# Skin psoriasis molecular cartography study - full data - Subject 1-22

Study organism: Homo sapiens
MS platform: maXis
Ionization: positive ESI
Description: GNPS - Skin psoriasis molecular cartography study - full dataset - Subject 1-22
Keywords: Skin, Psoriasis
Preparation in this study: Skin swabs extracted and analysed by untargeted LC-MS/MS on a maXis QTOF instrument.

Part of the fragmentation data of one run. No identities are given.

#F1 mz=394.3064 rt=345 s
95.082 37
155.852 37
156.075 100
163.105 35
181.016 33
189.126 45
224.942 41
229.129 29
265.038 29
279.051 33
279.088 38
293.200 33
298.184 39
301.213 35
312.667 42
347.160 34
357.207 48
364.214 31
370.249 39
378.294 27
383.213 45
394.306 28

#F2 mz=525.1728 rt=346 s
99.042 15
127.119 10
143.110 10
153.110 9
156.113 11
165.078 14
175.116 10
219.109 10
234.006 9
241.067 9
248.141 11
271.079 11
291.196 9
343.223 10
359.182 10
378.112 12
381.421 11
403.145 10
412.673 10
439.177 10
452.229 10
525.171 100

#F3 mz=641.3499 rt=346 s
112.099 65
128.053 59
153.058 61
173.099 57
189.129 55
195.119 55
209.124 61
217.157 47
227.129 100
239.124 65
256.130 47
264.088 54
279.177 54
389.241 50
390.207 48
406.176 50
455.253 59
518.358 50
608.445 49
623.349 58
638.370 48
639.326 66

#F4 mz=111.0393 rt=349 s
79.019 72
83.052 31
87.003 86
88.028 95
90.009 70
97.029 95
99.013 100
111.037 89

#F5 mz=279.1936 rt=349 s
99.082 29
105.070 36
107.090 29
124.093 27
137.063 28
149.131 22
179.087 21
191.084 24
196.058 30
204.086 19
219.174 26
230.081 28
234.130 21
238.111 29
242.202 33
247.158 36
251.077 20
258.113 37
261.169 36
279.191 100

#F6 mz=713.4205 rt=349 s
81.067 40
109.096 42
143.083 46
150.099 40
205.192 40
228.101 40
235.172 37
259.165 38
285.299 43
305.200 39
331.141 38
399.334 38
405.219 36
405.255 37
413.202 37
413.266 42
434.192 38
663.426 37
704.362 44
711.399 71
711.471 45
713.420 100

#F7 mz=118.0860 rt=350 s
100.024 10
118.086 100

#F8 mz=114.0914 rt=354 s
114.091 100
114.519 7

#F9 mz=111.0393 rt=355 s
79.022 83
82.085 56
87.006 100
97.009 68
97.029 80
99.015 88
101.035 93
105.016 28
108.017 44

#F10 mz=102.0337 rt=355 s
79.017 94
84.961 26
88.023 100
97.029 86
102.032 42

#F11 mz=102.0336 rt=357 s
79.017 49
88.026 74
91.025 25
97.041 100
99.855 11

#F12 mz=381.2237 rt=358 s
95.084 23
109.101 19
136.075 18
137.056 18
140.070 28
153.129 20
155.069 18
176.049 15
195.138 24
199.169 17
210.039 25
239.096 19
249.065 16
269.122 17
281.170 24
309.151 21
339.085 20
346.342 17
354.248 15
363.130 19
379.234 24
381.222 100

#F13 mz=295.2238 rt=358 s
111.007 93
133.068 100
219.218 86
225.231 81
227.093 16
231.050 75
231.736 26
236.112 74
236.139 82
251.197 48
254.152 66
257.248 84
261.188 37
267.295 51
275.905 19
277.171 66
277.264 44
279.227 89

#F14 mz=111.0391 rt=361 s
97.027 97
99.014 100
100.010 92
100.899 79
109.038 79

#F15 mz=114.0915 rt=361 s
82.542 28
114.092 100

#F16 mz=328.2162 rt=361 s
94.073 90
95.088 100
97.103 89
147.959 67
165.094 56
171.099 68
214.080 49
235.202 48
241.077 41
244.083 43
269.262 57
271.135 57
281.090 49
284.148 69
291.185 37
291.226 61
292.203 66
294.311 64
295.222 62
303.993 87
308.271 40
309.242 40

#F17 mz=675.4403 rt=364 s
85.064 49
162.940 45
163.079 40
181.131 50
210.904 39
212.156 45
217.101 42
227.123 42
251.137 44
297.249 43
310.099 41
359.178 46
375.207 70
451.101 40
512.322 40
540.297 40
623.413 52
637.404 49
638.433 62
639.430 52
672.456 100
673.435 50

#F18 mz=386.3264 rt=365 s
85.030 32
99.005 17
126.021 16
145.105 17
161.092 16
205.115 13
220.061 15
233.182 14
243.225 14
293.217 17
311.252 15
318.682 15
327.252 15
343.153 15
345.192 18
347.153 15
354.237 15
363.194 15
365.201 18
367.991 23
371.297 15
386.323 100

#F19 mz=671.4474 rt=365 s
207.145 37
213.127 28
228.098 28
267.214 25
293.118 27
309.218 27
325.206 40
325.234 26
349.189 29
357.139 28
367.257 29
407.339 25
435.100 26
450.312 25
462.393 26
468.333 29
483.310 31
487.348 26
622.877 27
664.230 26
669.385 40
671.447 100

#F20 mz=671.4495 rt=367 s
123.117 16
127.117 18
149.100 17
155.106 17
169.121 15
194.098 16
215.056 15
217.122 18
221.162 16
223.097 15
228.128 15
239.238 16
249.204 16
262.117 15
319.238 16
330.187 15
341.203 18
371.171 17
446.221 15
669.339 17
669.399 23
671.449 100

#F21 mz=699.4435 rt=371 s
137.100 7
161.055 6
179.175 6
181.125 6
210.108 8
212.098 6
212.139 6
245.147 7
305.190 7
307.198 6
310.110 6
313.188 6
316.203 6
341.193 6
459.163 6
511.337 10
539.341 7
577.543 8
626.440 6
662.254 11
697.417 15
699.445 100

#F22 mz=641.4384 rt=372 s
103.077 39
121.109 43
137.131 100
153.127 38
167.107 45
177.167 40
185.099 40
185.128 47
193.159 45
207.179 42
265.164 39
271.206 38
307.211 39
337.103 57
413.242 50
418.309 41
436.325 40
605.411 50
607.425 39
623.426 66
624.434 50
625.437 41

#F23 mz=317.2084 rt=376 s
89.057 12
97.105 9
111.120 8
117.067 8
127.079 10
139.114 7
149.061 6
151.096 13
169.195 10
173.083 5
186.049 5
197.148 6
207.216 5
239.235 6
240.232 8
258.912 8
263.245 6
282.317 12
298.314 5
310.954 4
315.153 8
317.209 100

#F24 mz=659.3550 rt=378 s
155.143 10
160.117 11
197.129 13
233.222 11
312.203 12
317.208 13
319.136 10
344.152 10
353.695 11
365.137 100
365.192 18
366.138 52
391.307 10
408.238 10
435.320 12
436.326 17
483.271 10
641.453 12
643.350 13
644.379 10
653.418 10
657.388 10

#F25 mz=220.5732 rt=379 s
104.946 29
105.035 100
151.028 25
160.999 25
161.098 26
161.995 27
163.075 31
178.093 14
179.002 21
198.017 25
199.104 37
209.065 75
212.985 31
218.075 19

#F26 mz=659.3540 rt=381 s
112.101 5
133.089 6
143.110 5
149.105 5
155.099 5
163.031 5
163.075 8
164.081 6
199.127 5
207.119 5
219.095 6
302.027 6
317.208 11
329.208 5
340.221 5
364.321 5
365.137 100
366.139 11
433.112 5
467.318 5
641.429 6
659.363 8

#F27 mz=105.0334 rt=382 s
78.043 20
105.034 100

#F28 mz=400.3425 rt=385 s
85.024 25
109.105 30
133.061 25
162.078 22
167.110 23
173.047 25
175.150 26
204.879 24
222.169 32
258.247 30
283.260 30
294.144 21
346.187 28
348.302 26
348.692 31
365.296 22
372.095 21
381.277 29
382.301 23
383.306 32
398.306 23
400.345 100

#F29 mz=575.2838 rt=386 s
195.063 5
240.084 4
242.202 5
261.185 5
262.105 5
275.136 5
280.224 4
283.174 4
301.092 5
331.195 5
345.777 4
373.108 5
375.265 4
387.157 4
407.282 5
437.745 5
452.293 4
471.306 6
496.329 6
526.542 6
539.350 4
575.284 100

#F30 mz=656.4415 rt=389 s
89.063 22
102.067 24
133.089 20
166.091 21
168.109 18
170.130 18
173.094 20
221.139 19
247.207 34
291.277 18
327.199 25
333.217 19
361.726 23
451.329 21
541.384 20
546.419 18
561.398 100
562.397 60
648.428 18
648.941 18
650.923 18
656.439 47
